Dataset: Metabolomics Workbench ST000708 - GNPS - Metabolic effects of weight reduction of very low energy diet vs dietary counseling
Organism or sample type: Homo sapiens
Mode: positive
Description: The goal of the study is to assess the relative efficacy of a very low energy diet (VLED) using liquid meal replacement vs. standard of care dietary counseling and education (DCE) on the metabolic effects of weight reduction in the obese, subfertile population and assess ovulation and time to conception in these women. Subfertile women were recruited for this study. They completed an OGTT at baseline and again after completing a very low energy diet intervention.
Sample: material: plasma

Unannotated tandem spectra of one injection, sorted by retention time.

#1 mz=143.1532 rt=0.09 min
strong (>30%): 59.061 60.044 84.078 101.104 102.088
medium (5-30%): 82.997 97.067 101.033 101.946 125.101

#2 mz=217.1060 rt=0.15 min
strong (>30%): 98.976 157.016 217.104
medium (5-30%): 129.071 155.075 158.010 159.032 173.074 175.982 176.000

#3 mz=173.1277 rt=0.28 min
strong (>30%): 89.033 112.919 113.947 131.076 154.970
medium (5-30%): 69.962 71.941 115.081 154.924 155.065

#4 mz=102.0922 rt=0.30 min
strong (>30%): 60.045 102.089
medium (5-30%): 60.081

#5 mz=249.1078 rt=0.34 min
strong (>30%): 112.894 114.893 191.041 249.106
medium (5-30%): 116.068 116.888 118.086 132.068 166.948 191.009

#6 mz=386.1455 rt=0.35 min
strong (>30%): 138.938 139.941 140.069 220.941 303.950
medium (5-30%): 202.970 221.939 221.954 287.965 302.942

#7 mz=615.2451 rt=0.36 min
strong (>30%): 112.896 270.828 286.970 287.008 294.873 434.835 450.977 516.838 532.974 615.237

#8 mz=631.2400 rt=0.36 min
strong (>30%): 136.943 284.973 287.006 292.878 294.877 302.946 466.955 530.985 532.809 548.957

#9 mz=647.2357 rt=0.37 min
strong (>30%): 287.013 292.872 300.946 302.948 318.921 466.955 482.921 548.781 548.949 564.923

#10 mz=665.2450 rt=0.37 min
strong (>30%): 136.940 234.918 292.874 294.874 300.949 302.947 386.976 472.865 484.960 665.246

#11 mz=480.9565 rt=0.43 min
strong (>30%): 136.940 218.942 300.946 316.921
medium (5-30%): 202.966 234.915 284.978 382.951 382.985 398.920

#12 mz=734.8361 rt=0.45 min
strong (>30%): 292.881 425.144 456.892 734.828
medium (5-30%): 160.907 176.884 493.988 538.902 570.836

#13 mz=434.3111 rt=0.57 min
strong (>30%): 417.217 434.313
medium (5-30%): 59.063 119.085 120.088 135.080 136.085 282.139
weak (<5%): 416.314 417.272

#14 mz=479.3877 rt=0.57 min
strong (>30%): 479.384
medium (5-30%): 102.128 103.129
weak (<5%): 102.142 104.136 397.161

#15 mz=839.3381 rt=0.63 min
strong (>30%): 453.167
medium (5-30%): 425.137 463.362 464.367 839.339

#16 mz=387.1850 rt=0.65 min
strong (>30%): 175.015 331.131 387.191
medium (5-30%): 105.070 275.070
weak (<5%): 121.065 227.044 231.076

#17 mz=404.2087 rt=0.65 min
strong (>30%): 331.130 387.191
medium (5-30%): 105.071 175.015 275.069
weak (<5%): 121.065 231.077 267.125

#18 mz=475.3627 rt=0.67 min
strong (>30%): 376.256 475.364
medium (5-30%): 100.112
weak (<5%): 59.064 302.188 415.199 415.274 415.294 419.238 458.219

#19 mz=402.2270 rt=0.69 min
strong (>30%): 88.113 402.225
medium (5-30%): 88.081 119.047 281.129 319.183 321.267 341.939 385.172
weak (<5%): 303.285

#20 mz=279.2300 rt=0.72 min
strong (>30%): 98.976 149.024 158.997 159.033 201.046
medium (5-30%): 205.083 219.053 219.089 279.228
weak (<5%): 173.050

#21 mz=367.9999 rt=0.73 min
strong (>30%): 368.002
medium (5-30%): 278.008 321.997 324.014
weak (<5%): 164.956 234.016 236.028 263.994 264.998 307.981

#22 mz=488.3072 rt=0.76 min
strong (>30%): 102.130 387.195 428.009 488.306
medium (5-30%): 277.202 324.002 331.128 428.038 471.325
weak (<5%): 367.995

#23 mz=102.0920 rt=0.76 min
strong (>30%): 60.048 102.093
medium (5-30%): 60.084

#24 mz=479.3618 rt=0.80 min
strong (>30%): 479.356
medium (5-30%): 88.113 392.258 419.196 462.232
weak (<5%): 358.973 359.184 462.167 462.187 477.766

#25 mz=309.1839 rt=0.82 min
strong (>30%): 309.181
weak (<5%): 127.088 144.928 191.178 224.149 248.907 267.110 267.153 291.141 291.196

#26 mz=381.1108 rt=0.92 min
strong (>30%): 381.113
medium (5-30%): 172.940 239.134 260.959 321.138
weak (<5%): 154.931 156.956 200.976 216.930 298.948

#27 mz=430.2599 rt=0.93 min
strong (>30%): 88.113 430.263
medium (5-30%): 333.304 370.252
weak (<5%): 88.078 347.192 413.191 413.251 413.331 413.384

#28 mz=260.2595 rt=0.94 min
strong (>30%): 98.976 140.002 159.032 260.259
medium (5-30%): 158.996 200.058 212.237
weak (<5%): 54.988 200.022 219.094

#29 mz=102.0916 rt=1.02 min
strong (>30%): 60.048 102.093
medium (5-30%): 60.084

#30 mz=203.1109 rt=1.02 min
strong (>30%): 82.998 101.009 143.018 143.055
medium (5-30%): 101.021 101.952 102.091 128.951 161.068 203.112
